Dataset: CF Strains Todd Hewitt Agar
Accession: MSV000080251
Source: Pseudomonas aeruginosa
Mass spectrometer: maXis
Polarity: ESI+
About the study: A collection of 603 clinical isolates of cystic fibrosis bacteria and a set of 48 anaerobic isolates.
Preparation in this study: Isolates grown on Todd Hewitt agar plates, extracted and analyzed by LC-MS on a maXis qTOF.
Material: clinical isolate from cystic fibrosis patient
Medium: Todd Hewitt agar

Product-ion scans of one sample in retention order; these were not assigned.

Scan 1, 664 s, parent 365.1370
Ion m/z	int
90.981	1000
155.079	473
162.050	400
164.930	473
173.018	582
179.177	646
183.188	455
184.893	400
237.043	536
242.163	446
267.164	464
309.170	446
324.325	455
363.174	482

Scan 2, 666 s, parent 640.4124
Ion m/z	int
87.046	327
99.042	172
148.931	172
176.062	172
229.074	219
229.140	183
288.006	177
318.999	194
387.044	186
392.094	175
426.378	172
520.849	241
638.612	271
640.415	1000

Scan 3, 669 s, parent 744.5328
Ion m/z	int
144.071	188
176.134	240
181.954	234
197.116	231
200.125	219
237.118	216
317.259	210
362.385	185
467.808	185
632.425	377
663.453	210
680.380	185
742.524	216
744.535	1000

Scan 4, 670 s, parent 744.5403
Ion m/z	int
181.944	199
195.005	212
205.089	209
227.952	187
268.819	187
347.182	187
369.005	227
386.792	196
471.338	190
615.491	246
741.477	187
742.000	199
742.519	505
744.534	1000

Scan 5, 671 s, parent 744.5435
Ion m/z	int
105.052	106
133.104	109
234.029	111
251.094	116
273.104	128
273.193	143
273.703	113
455.350	136
632.430	195
633.434	131
675.501	114
741.342	150
742.523	403
744.543	1000

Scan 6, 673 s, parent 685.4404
Ion m/z	int
115.077	148
145.051	130
177.114	137
239.053	144
242.855	130
356.229	130
389.239	162
417.802	130
467.220	157
553.397	130
615.494	218
618.315	196
683.440	243
685.439	1000

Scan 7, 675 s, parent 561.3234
Ion m/z	int
90.976	165
107.965	105
126.030	96
162.070	102
194.122	107
200.187	111
200.950	96
209.102	108
282.277	131
515.313	108
516.329	128
559.379	573
559.513	705
561.320	1000

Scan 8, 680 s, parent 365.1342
Ion m/z	int
90.984	897
115.084	756
132.983	692
161.016	654
162.049	641
174.009	551
184.886	577
191.095	526
252.124	603
295.061	551
308.016	744
324.317	1000
328.252	436
363.173	936

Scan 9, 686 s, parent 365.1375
Ion m/z	int
157.093	853
184.895	524
229.146	738
249.076	803
278.156	590
281.094	902
305.159	771
317.657	623
319.161	853
324.332	1000
346.072	983
347.175	721
363.254	623
365.141	721

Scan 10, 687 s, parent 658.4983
Ion m/z	int
87.049	64
225.080	70
244.851	59
414.221	53
432.235	70
489.329	59
544.357	144
546.375	112
547.378	61
549.339	83
600.320	69
601.436	84
656.483	388
658.499	1000

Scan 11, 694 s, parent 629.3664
Ion m/z	int
127.046	115
177.063	107
199.082	105
264.137	99
273.182	118
284.953	100
296.156	94
322.971	110
380.256	96
459.306	99
512.685	93
562.054	94
627.329	100
629.369	1000

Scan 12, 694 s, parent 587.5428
Ion m/z	int
101.097	132
158.963	134
161.020	130
162.053	185
190.926	123
286.968	128
382.278	145
523.886	139
564.980	126
584.476	161
584.721	150
585.459	121
585.518	126
587.547	1000

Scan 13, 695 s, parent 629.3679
Ion m/z	int
148.027	86
226.952	68
227.953	72
359.962	69
362.259	67
369.969	69
380.815	72
410.208	70
419.105	67
489.353	76
563.280	69
573.365	73
609.332	68
629.364	1000

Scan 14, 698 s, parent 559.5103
Ion m/z	int
88.048	198
98.091	164
107.970	223
134.999	246
263.076	169
273.160	192
501.304	167
515.317	319
516.325	175
516.434	172
557.357	220
557.430	178
557.535	175
559.512	1000

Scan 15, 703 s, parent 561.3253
Ion m/z	int
90.978	215
226.960	207
310.311	321
371.163	221
375.149	173
438.239	176
457.285	190
487.399	170
515.319	480
558.435	246
559.384	872
559.515	1000
559.599	184
561.326	768

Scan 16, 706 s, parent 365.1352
Ion m/z	int
184.890	679
191.118	395
196.074	395
243.107	333
261.227	580
318.249	716
348.172	457
349.337	1000
358.978	457

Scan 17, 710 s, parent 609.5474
Ion m/z	int
133.008	115
200.996	112
229.195	112
241.837	108
291.275	123
310.372	121
351.258	110
360.295	110
439.236	121
554.307	171
585.987	129
603.802	121
607.428	121
609.556	1000

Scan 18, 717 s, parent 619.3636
Ion m/z	int
132.097	127
226.941	123
233.173	144
331.203	168
333.098	127
386.172	135
447.296	181
559.517	129
573.354	238
594.415	127
617.410	150
617.448	152
617.590	164
619.364	1000

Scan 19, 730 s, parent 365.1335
Ion m/z	int
90.974	740
121.102	857
135.001	1000
149.080	805
158.962	779
162.046	624
173.134	636
184.176	675
184.886	831
213.009	714
215.094	649
363.147	624
363.173	779
365.129	857

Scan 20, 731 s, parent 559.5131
Ion m/z	int
143.821	185
147.120	130
158.959	192
209.017	150
272.021	146
283.269	124
311.299	128
327.207	132
457.281	181
457.315	289
515.318	223
538.955	163
557.445	150
559.508	1000

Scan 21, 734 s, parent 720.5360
Ion m/z	int
90.978	174
117.090	169
130.164	162
161.018	174
173.089	157
175.127	238
177.066	162
200.113	186
260.115	160
288.952	164
358.169	160
436.258	257
633.084	195
720.534	1000

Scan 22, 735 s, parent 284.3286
Ion m/z	int
109.953	113
117.056	102
132.042	91
140.048	102
146.058	237
174.050	102
175.060	393
176.074	145
186.053	1000
186.086	104
187.048	100
198.090	107
200.071	173
242.114	102

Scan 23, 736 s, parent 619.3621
Ion m/z	int
107.962	112
132.100	120
176.063	171
216.926	133
352.811	125
449.279	161
516.318	120
522.012	145
559.990	108
573.365	179
574.364	199
617.387	175
617.451	189
619.363	1000

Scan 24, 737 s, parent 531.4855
Ion m/z	int
132.991	153
158.966	276
226.990	136
265.120	145
272.141	169
355.274	153
398.293	148
405.186	148
445.239	138
482.029	138
529.365	143
529.403	206
529.446	218
531.487	1000

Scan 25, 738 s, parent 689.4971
Ion m/z	int
157.101	100
158.963	79
181.093	85
216.920	113
367.942	74
397.992	69
465.317	71
577.369	232
685.558	72
686.436	197
686.483	81
687.143	74
687.595	69
689.497	1000

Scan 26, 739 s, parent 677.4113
Ion m/z	int
125.095	151
175.967	161
226.954	266
281.095	189
400.141	146
414.208	139
446.371	153
481.253	141
612.833	158
619.356	158
624.512	149
675.521	201
675.565	261
677.409	1000

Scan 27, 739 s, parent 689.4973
Ion m/z	int
158.962	113
175.037	90
260.162	97
264.169	89
289.837	88
465.250	150
577.367	134
578.381	135
580.389	117
638.513	110
686.433	127
687.434	92
687.556	85
689.498	1000

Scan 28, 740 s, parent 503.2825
Ion m/z	int
90.971	150
134.020	156
200.055	131
247.194	140
254.248	154
298.236	154
369.174	140
372.161	126
399.239	234
457.278	164
485.325	129
501.188	182
501.382	135
503.279	1000

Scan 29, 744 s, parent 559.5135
Ion m/z	int
158.965	189
226.169	216
226.947	183
228.132	186
250.964	189
281.306	171
311.291	180
357.145	254
428.742	177
496.975	177
515.320	234
557.432	293
557.504	272
559.515	1000

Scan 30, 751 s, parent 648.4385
Ion m/z	int
117.092	553
157.102	733
200.123	369
214.141	393
247.857	345
259.159	403
377.249	354
438.287	359
645.491	786
645.570	422
646.429	383
646.480	364
646.921	422
648.446	1000

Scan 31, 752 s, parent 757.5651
Ion m/z	int
176.062	92
181.084	100
239.097	96
258.158	99
299.049	89
301.081	86
355.165	109
378.726	89
404.233	88
645.451	110
646.468	99
693.512	92
728.451	90
757.568	1000

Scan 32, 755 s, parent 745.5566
Ion m/z	int
175.953	99
177.115	111
253.851	135
253.874	120
337.965	104
349.237	134
356.064	106
413.936	97
423.262	97
491.065	96
611.370	101
633.425	137
701.413	97
745.557	1000

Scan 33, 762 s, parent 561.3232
Ion m/z	int
107.970	141
144.899	139
163.048	113
218.916	104
234.978	102
255.061	109
270.974	113
273.987	113
377.215	109
515.317	275
559.383	597
559.516	1000
559.601	105
561.327	388

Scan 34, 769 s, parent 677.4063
Ion m/z	int
80.952	107
102.055	127
158.962	197
162.055	120
237.085	109
283.263	101
337.030	105
371.167	125
430.961	110
480.789	101
483.342	114
486.091	140
613.348	112
677.410	1000

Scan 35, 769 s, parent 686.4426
Ion m/z	int
204.062	343
216.920	296
226.951	587
229.139	343
243.954	408
312.038	296
349.255	324
438.792	300
530.972	333
643.016	296
683.442	746
684.432	338
684.557	408
686.434	1000

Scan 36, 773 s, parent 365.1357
Ion m/z	int
158.964	1000
162.995	565
183.183	753
191.049	824
205.040	659
299.119	753
305.157	635
355.424	741
363.186	471
365.140	518

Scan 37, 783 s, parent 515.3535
Ion m/z	int
48.923	119
90.975	125
125.112	143
176.066	129
231.133	127
257.270	218
274.273	125
284.266	119
311.290	127
411.275	139
512.499	166
513.412	335
513.536	131
515.353	1000

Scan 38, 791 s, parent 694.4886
Ion m/z	int
216.922	334
226.950	650
319.209	261
352.895	276
420.882	583
430.912	256
551.328	251
551.499	352
607.387	1000
663.449	982
664.451	428
691.498	337
692.463	311
694.482	261
